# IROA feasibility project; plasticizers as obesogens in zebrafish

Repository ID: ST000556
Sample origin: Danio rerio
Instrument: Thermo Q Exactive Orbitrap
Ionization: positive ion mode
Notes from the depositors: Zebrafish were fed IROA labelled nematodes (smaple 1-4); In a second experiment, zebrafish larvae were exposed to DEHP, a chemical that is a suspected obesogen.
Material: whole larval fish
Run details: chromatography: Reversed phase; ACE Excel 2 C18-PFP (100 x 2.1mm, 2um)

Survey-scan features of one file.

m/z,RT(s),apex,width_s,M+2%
85.076,894,9.5e4,1,-
88.076,896,1.0e5,2,-
85.076,896,7.7e4,2,-
275.258,897,2.0e5,3,-
297.239,897,1.6e5,3,-
292.283,897,1.2e5,3,-
333.299,897,2.1e5,7,-
355.280,897,2.0e5,7,-
151.096,897,6.1e4,8,-
299.257,898,1.2e5,3,-
141.091,898,4.1e4,3,-
339.289,899,5.2e4,3,-
81.521,899,5.0e4,5,-
783.572,900,3.2e5,140,7
261.184,900,8.4e4,2,-
85.076,901,7.1e4,1,-
85.076,902,2.3e5,1,-
199.169,903,2.8e5,3,-
111.117,903,1.6e5,3,-
309.203,903,4.7e4,3,-
425.216,903,4.6e4,3,-
403.231,903,1.3e5,2,-
81.520,903,4.8e4,6,-
311.255,904,1.1e5,7,-
306.299,904,8.7e4,7,-
301.215,904,6.4e4,3,-
289.273,905,1.2e5,7,-
299.257,905,9.2e4,3,-
85.076,905,7.5e4,1,-
255.232,906,4.8e4,9,-
805.555,906,4.6e4,91,-
84.058,906,4.2e4,3,-
366.227,907,8.7e4,2,-
71.085,907,3.9e4,5,-
349.201,908,2.0e5,2,-
371.182,908,1.7e5,2,-
80.948,908,5.9e4,139,-
85.076,909,1.6e5,1,-
99.055,909,9.0e4,196,-
84.058,909,4.4e4,2,-
88.076,909,1.1e5,17,-
81.521,910,4.3e4,3,-
300.290,911,1.6e5,3,-
81.521,911,4.4e4,3,-
90.526,912,1.0e5,3,-
443.238,912,1.5e5,3,-
143.106,912,7.1e4,3,-
253.288,912,5.2e4,14,-
125.096,912,2.8e5,3,-
438.284,912,8.4e4,3,-
403.247,912,5.0e4,3,-
84.058,912,4.8e4,5,-
85.076,913,1.4e5,1,-
280.263,914,4.0e4,3,-
221.153,914,1.2e5,3,-
85.076,914,7.5e4,1,-
90.526,915,1.1e5,2,-
438.379,915,4.1e4,4,-
81.521,915,3.9e4,3,-
429.261,915,2.0e5,2,5
424.307,915,4.2e4,3,-
88.076,916,1.1e5,4,-
85.076,916,9.3e4,1,-
90.977,917,1.0e5,242,-
84.058,917,4.6e4,2,-
85.076,918,1.0e5,1,-
804.549,918,8.6e4,101,-
85.076,920,9.0e4,1,-
90.526,920,1.1e5,11,-
356.353,921,5.0e4,3,-
338.342,921,5.7e4,10,-
394.354,922,5.5e4,4,-
84.058,922,4.8e4,2,-
81.521,922,4.0e4,5,-
84.058,923,4.3e4,5,-
119.086,926,2.4e5,3,-
99.055,926,8.4e4,8,-
221.153,927,2.1e5,3,-
217.159,927,4.3e4,3,-
85.076,927,8.6e4,2,-
350.326,927,6.1e4,4,45
228.232,927,4.6e4,4,-
88.076,928,1.1e5,13,-
84.058,928,4.1e4,1,-
85.076,929,8.4e4,1,-
149.023,929,1.4e5,5,-
279.158,929,1.2e5,4,-
429.261,929,6.9e4,3,-
167.034,929,4.4e4,3,-
434.466,929,4.1e4,4,-
251.047,930,9.0e4,3,-
90.526,930,9.3e4,8,-
407.278,930,7.0e4,3,-
684.205,930,3.9e4,39,-
411.211,931,3.9e4,111,-
99.055,932,9.2e4,10,-
85.076,932,8.9e4,1,-
84.058,932,4.3e4,2,-
807.569,933,4.3e4,6,-
85.076,933,9.7e4,1,-
88.076,934,1.0e5,3,-
84.058,934,4.0e4,4,-
289.273,934,4.0e4,3,-
135.080,935,8.1e4,3,-
286.309,935,4.4e4,6,-
807.574,935,3.9e4,11,-
85.076,935,1.0e5,1,-
81.045,935,8.1e4,4,-
90.526,936,9.2e4,4,-
371.315,936,4.1e4,8,-
311.294,937,1.0e5,3,-
84.058,937,4.4e4,2,-
80.948,938,6.1e4,5,-
434.466,938,4.2e4,5,-
88.076,938,1.1e5,6,-
85.076,938,8.7e4,2,-
925.269,938,4.3e4,14,-
84.057,939,4.0e4,1,-
519.140,940,1.5e5,3,36
167.055,940,5.4e4,3,-
297.080,940,4.1e4,3,-
149.044,940,4.0e4,3,-
559.132,941,2.7e5,3,35
223.063,941,1.7e5,3,-
331.190,941,1.1e5,3,-
537.148,941,8.4e4,3,36
190.071,941,6.3e4,3,-
88.076,941,1.1e5,8,-
84.058,941,4.4e4,3,-
81.521,942,3.9e4,3,-
85.076,942,9.4e4,1,-
924.270,942,4.4e4,17,-
81.520,943,3.9e4,1,-
85.076,943,1.8e5,1,-
71.085,944,8.1e4,1,-
235.205,944,6.9e4,3,-
389.267,944,4.4e4,6,-
85.076,945,3.1e5,1,-
113.071,945,4.2e4,1,-
99.512,945,6.4e4,19,-
83.081,945,3.9e4,4,-
243.188,945,7.3e4,2,-
109.522,945,1.3e5,324,-
84.081,945,4.0e4,206,-
219.175,946,6.9e4,3,-
84.058,946,6.4e4,5,-
241.891,946,5.7e4,4,-
74.060,946,1.6e5,9,-
71.085,946,1.6e5,4,-
90.526,946,1.4e5,14,-
732.551,946,6.3e4,105,-
85.101,946,5.8e4,6,-
83.080,946,5.1e4,7,-
131.534,946,4.4e4,1,-
256.300,946,1.6e5,8,-
304.297,946,1.6e5,4,-
393.200,946,6.0e4,50,-
809.584,947,9.9e4,100,-
81.521,947,4.0e4,5,-
807.574,947,4.0e4,19,-
95.060,948,4.2e4,48,-
356.352,948,5.6e4,7,-
94.065,948,4.6e4,168,-
331.285,949,1.0e5,3,-
313.273,949,4.8e4,4,-
808.580,949,1.7e5,67,-
71.085,949,1.2e5,5,-
270.277,949,4.0e4,2,-
127.112,949,2.4e5,3,-
422.290,949,1.4e5,3,-
405.262,949,1.3e5,3,-
427.243,949,1.1e5,3,-
646.538,949,6.2e4,2,-
109.101,949,4.5e4,3,-
452.241,950,2.3e5,102,-
83.040,950,4.7e4,4,-
85.076,951,1.9e5,1,-
81.045,951,1.2e5,1,-
99.055,951,1.2e5,50,-
433.988,951,4.5e4,6,-
99.531,951,1.1e5,6,-
85.076,952,1.3e5,1,-
85.101,952,3.9e4,6,-
393.200,952,7.0e4,49,-
84.058,952,6.2e4,3,-
74.060,952,1.5e5,7,-
459.244,954,3.9e4,9,-
99.531,954,1.1e5,4,-
242.185,955,1.0e5,3,-
242.389,955,6.8e4,5,-
433.991,955,4.2e4,3,-
80.948,956,7.9e4,17,-
85.076,956,1.3e5,1,-
88.076,956,1.1e5,8,-
85.076,957,1.1e5,1,-
80.948,957,7.1e4,1,-
84.057,958,5.0e4,3,-
85.076,960,1.4e5,1,-
99.531,960,1.2e5,63,-
87.055,960,5.9e4,55,-
88.076,960,1.1e5,6,-
84.058,961,4.4e4,2,-
259.190,962,4.0e4,3,-
85.076,962,1.3e5,1,-
337.235,962,3.1e5,4,3
332.278,963,2.2e5,3,-
85.076,964,9.7e4,1,-
123.079,964,6.2e4,1,-
113.071,964,4.9e4,1,-
84.058,964,4.3e4,2,-
313.272,965,1.6e5,4,-
88.076,965,1.0e5,2,-
85.076,965,1.7e5,1,-
255.231,965,7.9e4,4,-
256.263,965,2.0e5,4,-
434.465,965,4.2e4,2,-
389.267,966,8.3e4,3,-
429.261,966,3.9e4,3,-
74.060,966,1.6e5,22,-
88.076,966,1.1e5,7,-
95.060,966,5.1e4,41,-
85.076,967,1.1e5,1,-
127.112,969,2.7e5,3,-
80.948,969,7.5e4,12,-
427.243,969,5.1e4,3,-
422.291,969,5.9e4,3,-
784.573,970,5.6e4,14,-
282.279,970,1.4e5,3,-
80.948,971,7.3e4,3,-
85.076,972,9.3e4,1,-
85.076,973,2.7e5,1,-
113.071,973,4.8e4,1,-
88.076,973,1.0e5,3,-
84.058,974,4.0e4,9,-
94.065,975,4.5e4,9,-
107.967,975,6.8e4,136,-
85.076,976,1.4e5,1,-
88.076,976,1.0e5,8,-
81.045,976,8.4e4,2,-
433.992,977,3.8e4,5,-
85.076,978,9.6e4,1,-
80.948,978,8.4e4,29,-
85.076,980,8.8e4,1,-
446.339,981,5.2e4,22,-
85.076,982,1.2e5,2,-
467.317,982,2.9e5,21,-
463.362,983,6.3e4,21,-
808.579,983,1.3e5,41,-
445.334,983,1.7e5,22,-
462.360,984,2.3e5,23,-
94.065,984,4.2e4,4,-
88.076,985,9.9e4,3,-
88.076,986,1.0e5,2,-
405.262,986,4.3e4,5,-
85.076,987,9.9e4,1,-
369.350,987,1.8e5,112,-
84.058,987,4.4e4,12,-
94.065,988,4.9e4,4,-
85.076,988,1.1e5,2,-
179.070,989,5.4e4,3,-
88.076,989,1.0e5,4,-
782.563,991,2.8e5,5,-
85.076,992,1.4e5,1,-
85.076,995,9.1e4,1,-
85.076,997,9.7e4,1,-
279.158,998,1.7e5,6,-
167.033,998,8.1e4,6,-
436.340,998,4.7e4,7,-
422.327,998,4.7e4,7,-
71.086,998,6.6e4,6,-
370.356,998,5.7e4,118,-
90.526,999,8.1e4,23,-
429.240,999,5.0e4,6,-
88.076,1000,1.2e5,10,-
85.076,1001,1.1e5,1,-
97.076,1001,7.8e4,56,-
223.063,1002,1.6e5,3,-
81.521,1002,4.1e4,3,-
633.150,1002,2.0e5,3,45
371.100,1002,1.8e5,3,23
445.120,1002,1.1e5,4,24
80.948,1003,8.1e4,8,-
402.357,1003,4.0e4,6,-
782.564,1004,2.8e5,26,-
81.521,1004,3.9e4,2,-
90.526,1004,8.3e4,3,-
95.060,1005,7.9e4,12,-
81.520,1006,3.9e4,2,-
88.076,1006,1.4e5,6,-
81.521,1007,4.1e4,3,-
699.593,1007,5.9e4,24,-
786.593,1008,4.3e4,9,-
84.058,1009,4.5e4,28,-
228.195,1010,3.8e4,4,-
114.091,1010,5.0e4,72,-
130.061,1011,4.6e4,72,-
87.055,1011,6.7e4,46,-
216.922,1011,6.4e4,87,-
133.076,1011,4.6e4,18,-
146.980,1012,2.2e5,33,-
194.118,1012,7.6e4,29,-
225.135,1012,5.3e4,41,-
81.521,1012,4.6e4,2,-
165.113,1012,2.5e5,74,-
90.977,1012,1.8e5,90,-
141.072,1012,5.0e4,19,-
122.547,1014,9.9e4,21,-
81.045,1014,9.1e4,8,-
141.102,1014,4.8e4,35,-
206.140,1015,5.3e4,27,-
81.520,1015,4.6e4,3,-
88.076,1015,1.6e5,12,-
104.107,1015,1.3e5,25,-
289.177,1015,4.7e4,25,-
156.042,1015,1.8e5,24,-
230.140,1015,7.9e4,31,-
102.074,1016,2.5e5,61,-
806.565,1016,9.4e4,20,-
90.526,1016,9.2e4,11,-
330.204,1016,9.0e4,43,-
71.060,1016,7.6e4,73,-
94.065,1016,9.0e4,24,-
226.951,1017,8.2e4,69,-
74.096,1017,5.9e4,64,-
123.092,1017,1.3e5,23,-
90.526,1017,8.5e4,3,-
108.081,1017,7.7e4,18,-
72.081,1017,5.3e4,19,-
100.076,1017,4.2e4,35,-
167.012,1017,3.8e4,20,-
177.113,1017,6.6e4,56,-
81.521,1017,5.1e4,2,-
721.574,1018,4.9e4,20,-
768.551,1019,9.4e4,10,20
838.509,1019,4.0e4,16,-
786.591,1019,5.4e4,11,-
111.066,1019,1.1e5,17,-
353.218,1019,5.2e4,24,-
115.086,1019,4.3e4,27,-
117.066,1021,2.8e5,2,-
152.082,1021,2.7e5,5,-
138.102,1021,2.6e5,3,-
154.098,1021,1.7e5,3,-
97.052,1021,1.7e5,2,-
147.067,1021,1.6e5,6,-
111.092,1021,1.4e5,2,-
114.068,1021,1.4e5,2,-
135.067,1021,1.3e5,3,-
150.103,1021,9.1e4,4,-
150.090,1021,8.4e4,2,-
127.086,1021,8.2e4,3,-
112.087,1021,7.7e4,3,-
188.093,1021,6.8e4,3,-
187.098,1021,6.3e4,4,-
76.039,1021,5.6e4,2,-
119.048,1021,4.3e4,2,-
165.078,1021,1.4e5,3,-
169.085,1021,7.0e4,3,-
74.060,1021,3.2e5,21,-
97.063,1021,8.3e4,10,-
181.108,1021,5.4e4,3,-
108.056,1022,3.3e5,1,-
162.090,1022,1.7e5,3,-
178.084,1022,1.4e5,5,-
177.077,1022,1.3e5,4,-
72.068,1022,5.6e4,3,-
108.037,1022,1.1e5,1,-
109.040,1022,2.0e5,5,-
84.044,1022,3.2e5,5,-
80.050,1022,2.8e5,4,-
108.099,1022,1.4e5,1,-
100.052,1022,1.2e5,4,-
194.116,1022,9.3e4,4,-
94.040,1022,7.2e4,3,-
207.119,1022,6.3e4,3,-
129.066,1022,4.7e4,27,-
122.047,1022,2.9e5,5,-
136.050,1022,2.8e5,4,-
215.116,1022,2.4e5,5,-
200.093,1022,2.3e5,5,-
199.085,1022,1.8e5,4,-
81.065,1022,1.1e5,1,-
119.060,1022,8.9e4,22,-
137.094,1022,7.6e4,10,-
174.153,1022,4.7e4,1,-
106.040,1023,1.2e5,5,-
146.071,1023,9.6e4,4,-
83.040,1023,5.1e4,2,-
101.060,1023,5.1e4,4,-
159.067,1023,2.8e5,5,-
191.092,1023,2.4e5,5,-
141.066,1023,6.7e4,6,-
160.087,1023,4.4e4,1,-
166.085,1023,1.9e5,5,-
173.082,1023,1.5e5,8,-
85.076,1023,6.4e4,5,-
154.061,1023,4.1e4,2,-
104.037,1023,1.9e5,2,-
115.050,1023,1.4e5,6,-
183.064,1023,7.8e4,3,-
